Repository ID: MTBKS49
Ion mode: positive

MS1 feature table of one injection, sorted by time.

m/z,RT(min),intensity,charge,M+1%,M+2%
207.067,3.92,8.3e1,-,-,-
611.158,3.92,5.4e1,-,-,-
297.083,3.92,4.2e1,-,-,-
380.841,3.92,3.5e1,-,-,-
341.142,3.93,4.5e1,-,-,-
304.981,3.93,4.1e1,-,-,-
236.986,3.94,5.7e1,-,-,-
838.394,3.94,3.9e1,-,-,-
489.129,3.95,1.3e2,-,-,-
440.110,3.95,1.3e2,-,-,-
425.160,3.95,9.9e1,-,-,-
189.126,3.95,8.0e1,-,-,-
443.119,3.95,6.7e1,-,-,-
149.096,3.95,5.5e1,-,-,-
491.125,3.95,5.2e1,-,-,-
163.114,3.95,4.3e1,-,-,-
176.968,3.96,1.1e2,-,-,-
843.336,3.97,6.1e1,-,-,-
177.055,3.98,4.6e1,-,-,-
114.961,4.00,5.7e1,-,-,-
186.971,4.03,1.2e2,-,-,-
145.955,4.03,1.2e2,-,-,-
140.992,4.03,1.1e2,-,-,-
147.937,4.03,7.5e1,-,-,-
178.990,4.03,4.0e1,-,-,-
380.842,4.06,3.7e1,-,-,-
140.953,4.07,9.6e1,-,-,-
383.139,4.08,7.6e1,-,-,-
319.114,4.09,8.3e1,-,-,-
385.085,4.09,7.6e1,-,-,-
170.040,4.09,4.9e1,-,-,-
391.034,4.09,4.2e1,-,-,-
142.990,4.09,3.7e1,-,-,-
218.102,4.10,1.5e2,-,-,-
169.040,4.10,9.7e1,-,-,-
200.092,4.10,5.6e1,-,-,-
354.117,4.10,3.9e1,-,-,-
303.143,4.11,1.0e2,-,-,-
665.137,4.12,4.7e1,-,-,-
663.144,4.13,1.2e2,-,-,-
421.010,4.13,5.5e1,-,-,-
423.011,4.13,3.8e1,-,-,-
149.023,4.13,3.6e1,-,-,-
339.001,4.14,1.4e2,-,-,-
382.019,4.14,1.2e2,-,-,-
211.061,4.14,9.8e1,-,-,-
233.970,4.14,7.1e1,-,-,-
326.062,4.14,6.9e1,-,-,-
426.014,4.14,6.2e1,-,-,-
340.998,4.14,5.7e1,-,-,-
161.023,4.14,5.0e1,-,-,-
325.055,4.14,8.5e1,-,-,-
164.020,4.14,8.1e1,-,-,-
178.989,4.15,4.6e1,-,-,-
130.968,4.16,4.6e1,-,-,-
149.026,4.18,3.7e1,-,-,-
235.969,4.19,1.3e2,-,-,-
236.284,4.19,8.5e1,-,-,-
231.973,4.19,5.0e1,-,-,-
382.992,4.20,5.5e1,-,-,-
627.112,4.20,5.0e1,-,-,-
127.040,4.21,1.4e2,-,-,-
699.174,4.21,1.4e2,-,-,-
418.058,4.21,1.3e2,-,-,-
694.178,4.21,1.0e2,-,-,-
704.168,4.21,9.0e1,-,-,-
417.067,4.21,8.9e1,-,-,-
973.218,4.21,8.9e1,1,54,-
376.043,4.21,8.3e1,-,-,-
190.026,4.21,7.1e1,-,-,-
483.065,4.21,6.5e1,-,-,-
109.029,4.21,5.4e1,-,-,-
145.051,4.21,3.9e1,-,-,-
277.019,4.21,3.8e1,-,-,-
213.037,4.21,3.6e1,-,-,-
377.053,4.22,1.1e2,-,-,-
304.979,4.22,1.1e2,-,-,-
361.087,4.22,9.7e1,-,-,-
322.990,4.22,8.1e1,-,-,-
262.969,4.22,6.7e1,-,-,-
210.538,4.22,6.3e1,-,-,-
314.051,4.22,4.9e1,-,-,-
324.984,4.22,4.3e1,-,-,-
191.025,4.22,4.2e1,-,-,-
157.977,4.22,3.5e1,-,-,-
140.992,4.26,9.5e1,-,-,-
140.956,4.26,7.6e1,-,-,-
177.054,4.26,5.4e1,-,-,-
443.295,4.29,1.2e2,-,-,-
297.082,4.29,4.3e1,-,-,-
182.960,4.30,6.1e1,-,-,-
741.229,4.31,9.3e1,1,41,-
489.121,4.32,4.9e1,-,-,-
140.953,4.34,9.7e1,-,-,-
137.965,4.34,6.3e1,-,-,-
130.968,4.34,4.1e1,-,-,-
186.969,4.35,1.2e2,-,-,-
382.838,4.37,3.5e1,-,-,-
138.980,4.38,1.2e2,-,-,-
142.992,4.39,4.6e1,-,-,-
133.975,4.40,4.7e1,-,-,-
514.231,4.40,4.2e1,-,-,-
223.105,4.41,1.2e2,-,-,-
333.090,4.41,8.6e1,-,-,-
233.091,4.42,1.2e2,-,-,-
384.845,4.42,4.0e1,-,-,-
399.026,4.42,3.6e1,-,-,-
178.088,4.42,3.6e1,-,-,-
147.936,4.44,7.2e1,-,-,-
178.992,4.45,4.9e1,-,-,-
160.076,4.46,1.1e2,-,-,-
534.999,4.46,7.1e1,-,-,-
741.225,4.48,8.7e1,-,-,-
489.126,4.49,8.7e1,-,-,-
119.959,4.50,3.5e1,-,-,-
342.210,4.54,9.6e1,-,-,-
363.144,4.54,9.5e1,-,-,-
163.132,4.54,8.4e1,-,-,-
381.105,4.54,8.3e1,-,-,-
959.274,4.54,7.6e1,-,-,-
573.087,4.54,6.2e1,-,-,-
149.023,4.54,3.6e1,-,-,-
571.088,4.55,1.2e2,-,-,-
681.099,4.55,8.7e1,-,-,-
717.148,4.55,6.6e1,-,-,-
348.178,4.55,4.2e1,-,-,-
674.114,4.55,4.1e1,-,-,-
635.094,4.55,3.9e1,-,-,-
178.990,4.56,5.2e1,-,-,-
287.054,4.56,4.2e1,-,-,-
632.086,4.56,3.7e1,-,-,-
141.960,4.57,1.0e2,-,-,-
140.994,4.58,1.1e2,-,-,-
154.967,4.59,8.0e1,-,-,-
387.199,4.59,4.9e1,-,-,-
503.191,4.60,7.5e1,-,-,-
178.992,4.61,4.9e1,-,-,-
130.967,4.62,3.8e1,-,-,-
360.157,4.63,4.0e1,-,-,-
625.142,4.63,3.9e1,-,-,-
783.315,4.65,1.0e2,1,56,-
603.210,4.66,3.5e1,-,-,-
322.992,4.67,5.4e1,-,-,-
413.036,4.67,5.1e1,-,-,-
140.996,4.68,7.5e1,-,-,-
306.098,4.68,5.3e1,-,-,-
114.960,4.69,6.0e1,-,-,-
130.066,4.69,5.6e1,-,-,-
125.966,4.70,6.7e1,-,-,-
305.974,4.72,8.8e1,-,-,-
177.054,4.74,7.4e1,-,-,-
207.143,4.74,5.5e1,-,-,-
563.069,4.74,1.2e2,1,31,-
409.184,4.74,6.6e1,-,-,-
471.137,4.74,5.6e1,-,-,-
373.127,4.75,5.0e1,-,-,-
112.016,4.76,5.3e1,-,-,-
149.025,4.76,4.0e1,-,-,-
182.964,4.77,6.4e1,-,-,-
133.977,4.77,3.9e1,-,-,-
137.965,4.78,6.1e1,-,-,-
325.106,4.80,5.9e1,-,-,-
233.971,4.81,1.3e2,-,-,-
905.150,4.81,1.3e2,-,-,-
759.164,4.81,1.2e2,-,-,-
904.154,4.81,9.4e1,-,-,-
489.137,4.81,7.1e1,-,-,-
169.977,4.81,4.1e1,-,-,-
350.013,4.81,4.1e1,-,-,-
465.055,4.82,1.4e2,-,-,-
715.028,4.82,1.2e2,-,-,-
415.975,4.82,8.0e1,-,-,-
772.110,4.82,7.6e1,-,-,-
467.055,4.82,6.4e1,-,-,-
745.149,4.82,6.1e1,-,-,-
437.019,4.82,4.5e1,-,-,-
1082.190,4.83,1.4e2,-,-,-
1074.168,4.83,1.4e2,-,-,-
719.111,4.83,1.3e2,-,-,-
743.091,4.83,1.3e2,-,-,-
1145.213,4.83,1.3e2,-,-,-
776.096,4.83,1.2e2,-,-,-
766.105,4.83,1.2e2,1,59,-
698.190,4.83,1.2e2,-,-,-
633.113,4.83,9.9e1,1,45,-
619.074,4.83,8.4e1,-,-,-
664.129,4.83,7.8e1,-,-,-
861.020,4.83,7.6e1,-,-,-
687.169,4.83,6.8e1,-,-,-
380.047,4.83,6.7e1,-,-,-
1089.167,4.83,6.6e1,-,-,-
790.121,4.83,6.3e1,-,-,-
1049.203,4.83,5.8e1,-,-,-
773.082,4.83,5.7e1,-,-,-
351.013,4.83,4.7e1,-,-,-
864.972,4.83,4.3e1,-,-,-
1151.097,4.83,4.1e1,-,-,-
559.103,4.83,4.0e1,-,-,-
1049.692,4.83,3.6e1,-,-,-
357.077,4.84,1.3e2,-,-,-
517.131,4.84,1.2e2,-,-,-
1061.143,4.84,1.1e2,1,70,-
601.063,4.84,9.8e1,-,-,-
1059.169,4.84,9.4e1,-,-,-
1473.167,4.84,7.9e1,-,-,-
665.132,4.84,7.8e1,-,-,-
545.128,4.84,7.8e1,-,-,-
721.071,4.84,7.6e1,-,-,-
208.290,4.84,7.6e1,-,-,-
1088.186,4.84,7.1e1,-,-,-
208.795,4.84,6.8e1,-,-,-
1133.108,4.84,6.7e1,-,-,-
798.129,4.84,6.5e1,-,-,-
147.044,4.84,6.2e1,-,-,-
1205.068,4.84,5.8e1,1,76,-
1135.095,4.84,5.3e1,-,-,-
331.120,4.84,5.3e1,-,-,-
711.150,4.84,5.3e1,-,-,-
442.028,4.84,5.1e1,-,-,-
223.063,4.84,4.8e1,-,-,-
770.084,4.84,4.8e1,-,-,-
1047.215,4.84,4.5e1,-,-,-
936.073,4.84,4.3e1,-,-,-
812.114,4.84,4.1e1,-,-,-
751.079,4.84,4.1e1,-,-,-
417.009,4.84,4.0e1,-,-,-
392.043,4.85,1.1e2,-,-,-
327.071,4.85,8.7e1,-,-,-
415.019,4.85,6.1e1,-,-,-
1545.148,4.85,4.4e1,-,-,-
381.048,4.85,4.3e1,-,-,-
233.973,4.85,1.4e2,-,-,-
477.035,4.85,9.3e1,1,29,-
315.134,4.85,8.0e1,-,-,-
825.322,4.85,3.9e1,-,-,-
469.179,4.86,1.2e2,-,-,-
761.163,4.86,6.5e1,-,-,-
372.128,4.86,5.2e1,-,-,-
187.981,4.86,5.1e1,-,-,-
389.141,4.87,1.2e2,-,-,-
384.185,4.87,1.2e2,-,-,-
365.174,4.87,1.1e2,-,-,-
658.913,4.87,3.7e1,-,-,-
423.075,4.88,8.1e1,-,-,-
140.993,4.88,5.0e1,-,-,-
297.080,4.88,3.8e1,-,-,-
561.157,4.89,9.1e1,-,-,-
251.185,4.89,4.7e1,-,-,-
656.918,4.89,4.3e1,-,-,-
871.337,4.90,4.3e1,-,-,-
733.103,4.90,1.3e2,-,-,-
862.971,4.90,1.2e2,-,-,-
809.047,4.90,7.4e1,-,-,-
795.002,4.90,6.9e1,-,-,-
775.068,4.90,6.7e1,-,-,-
1203.058,4.90,5.6e1,-,-,-
524.026,4.90,5.4e1,-,-,-
728.093,4.90,4.6e1,-,-,-
425.161,4.90,4.5e1,-,-,-
706.132,4.90,4.0e1,-,-,-
401.001,4.91,1.5e2,-,-,-
864.971,4.91,1.5e2,-,-,-
861.004,4.91,1.5e2,-,-,-
769.077,4.91,1.4e2,1,33,73
431.026,4.91,1.2e2,-,-,-
1133.091,4.91,1.2e2,1,70,77
866.970,4.91,9.4e1,-,-,-
468.968,4.91,8.9e1,-,-,-
793.005,4.91,8.9e1,-,-,-
1131.095,4.91,8.7e1,1,85,-
305.027,4.91,8.1e1,-,-,-
1130.096,4.91,7.6e1,-,-,-
785.072,4.91,6.4e1,-,-,-
744.097,4.91,5.8e1,-,-,-
465.967,4.91,5.8e1,-,-,-
381.037,4.91,5.2e1,-,-,-
791.021,4.91,5.1e1,-,-,-
724.048,4.91,5.0e1,-,-,-
859.969,4.91,4.9e1,-,-,-
402.998,4.91,4.3e1,-,-,-
931.176,4.92,1.3e2,1,59,-
861.984,4.92,1.1e2,-,-,-
343.114,4.92,6.9e1,-,-,-
466.968,4.92,6.7e1,-,-,-
176.045,4.92,5.1e1,-,-,-
467.968,4.92,4.9e1,-,-,-
462.971,4.92,4.5e1,-,-,-
347.098,4.92,4.1e1,-,-,-
421.997,4.93,3.6e1,-,-,-
191.080,4.94,5.8e1,-,-,-
119.053,4.95,5.1e1,-,-,-
182.962,4.95,4.5e1,-,-,-
396.034,4.96,7.7e1,-,-,-
615.122,4.96,6.6e1,-,-,-
209.154,4.96,5.2e1,-,-,-
637.302,4.96,4.3e1,-,-,-
114.961,4.97,4.5e1,-,-,-
133.976,4.97,3.5e1,-,-,-
539.234,4.98,4.4e1,-,-,-
341.133,5.00,8.3e1,-,-,-
500.176,5.00,3.9e1,-,-,-
469.140,5.01,7.3e1,-,-,-
186.972,5.01,9.1e1,-,-,-
297.081,5.01,4.1e1,-,-,-
128.953,5.02,4.8e1,-,-,-
355.116,5.03,1.0e2,-,-,-
140.994,5.03,8.4e1,-,-,-
191.034,5.04,3.4e1,-,-,-
133.976,5.05,5.4e1,-,-,-
537.111,5.06,5.6e1,-,-,-
559.202,5.07,7.8e1,-,-,-
207.140,5.07,7.0e1,-,-,-
617.119,5.07,6.9e1,-,-,-
615.126,5.07,1.0e2,-,-,-
140.952,5.07,1.0e2,-,-,-
408.990,5.07,8.9e1,-,-,-
539.227,5.07,3.5e1,-,-,-
130.968,5.08,4.1e1,-,-,-
182.081,5.08,3.5e1,-,-,-
182.964,5.09,5.5e1,-,-,-
350.118,5.10,1.0e2,-,-,-
160.043,5.10,4.6e1,-,-,-
142.987,5.10,4.4e1,-,-,-
147.937,5.11,6.7e1,-,-,-
142.991,5.11,4.0e1,-,-,-
393.069,5.12,5.6e1,-,-,-
209.152,5.15,4.5e1,-,-,-
651.267,5.16,1.0e2,-,-,-
601.275,5.16,4.2e1,-,-,-
158.962,5.17,1.5e2,-,-,-
186.956,5.17,5.1e1,-,-,-
125.964,5.17,5.0e1,-,-,-
292.010,5.18,6.5e1,-,-,-
105.033,5.18,4.2e1,-,-,-
142.991,5.18,3.8e1,-,-,-
250.984,5.18,6.9e1,-,-,-
149.027,5.18,4.1e1,-,-,-
539.237,5.19,5.2e1,-,-,-
297.077,5.19,3.5e1,-,-,-
472.158,5.20,3.5e1,-,-,-
178.991,5.22,6.4e1,-,-,-
222.096,5.23,8.0e1,-,-,-
617.260,5.23,4.4e1,-,-,-
188.110,5.23,3.9e1,-,-,-
442.067,5.23,3.9e1,-,-,-
116.961,5.23,3.7e1,-,-,-
747.325,5.23,1.3e2,1,49,-
522.025,5.23,1.1e2,-,-,-
536.018,5.23,6.6e1,-,-,-
147.933,5.23,6.3e1,-,-,-
437.062,5.23,3.9e1,-,-,-
524.021,5.23,3.8e1,-,-,-
238.093,5.23,3.5e1,-,-,-
182.964,5.24,5.5e1,-,-,-
487.122,5.25,1.0e2,-,-,-
339.068,5.25,5.5e1,-,-,-
539.110,5.25,5.2e1,-,-,-
114.960,5.25,4.9e1,-,-,-
783.307,5.26,9.4e1,1,43,-
481.191,5.26,6.7e1,-,-,-
537.109,5.27,1.1e2,-,-,-
335.061,5.27,9.0e1,-,-,-
799.305,5.27,8.4e1,1,46,-
427.050,5.28,7.0e1,-,-,-
191.143,5.28,6.8e1,-,-,-
231.048,5.28,3.6e1,-,-,-
177.052,5.29,4.4e1,-,-,-
839.338,5.29,1.1e2,1,33,-
185.117,5.29,3.5e1,-,-,-
114.962,5.33,5.8e1,-,-,-
142.990,5.33,4.2e1,-,-,-
502.170,5.35,5.2e1,-,-,-
592.181,5.37,5.8e1,-,-,-
615.131,5.38,1.1e2,-,-,-
207.065,5.39,6.6e1,-,-,-
559.200,5.39,3.7e1,-,-,-
149.935,5.42,5.9e1,-,-,-
145.955,5.45,1.0e2,-,-,-
207.138,5.46,7.2e1,-,-,-
147.935,5.47,8.2e1,-,-,-
149.024,5.47,3.9e1,-,-,-
297.087,5.47,3.7e1,-,-,-
871.331,5.48,5.8e1,-,-,-
178.993,5.48,5.2e1,-,-,-
177.055,5.50,5.4e1,-,-,-
184.986,5.50,1.5e2,-,-,-
140.953,5.50,9.2e1,-,-,-
239.127,5.50,4.1e1,-,-,-
186.980,5.53,7.8e1,-,-,-
457.206,5.54,9.6e1,1,28,-
140.991,5.55,1.1e2,-,-,-
186.972,5.56,9.4e1,-,-,-
140.996,5.56,7.5e1,-,-,-
139.988,5.57,7.4e1,-,-,-
633.260,5.57,5.5e1,1,31,-
182.963,5.58,6.5e1,-,-,-
633.245,5.58,5.7e1,-,-,-
445.099,5.59,4.9e1,-,-,-
149.025,5.63,4.0e1,-,-,-
601.268,5.64,1.2e2,1,39,-
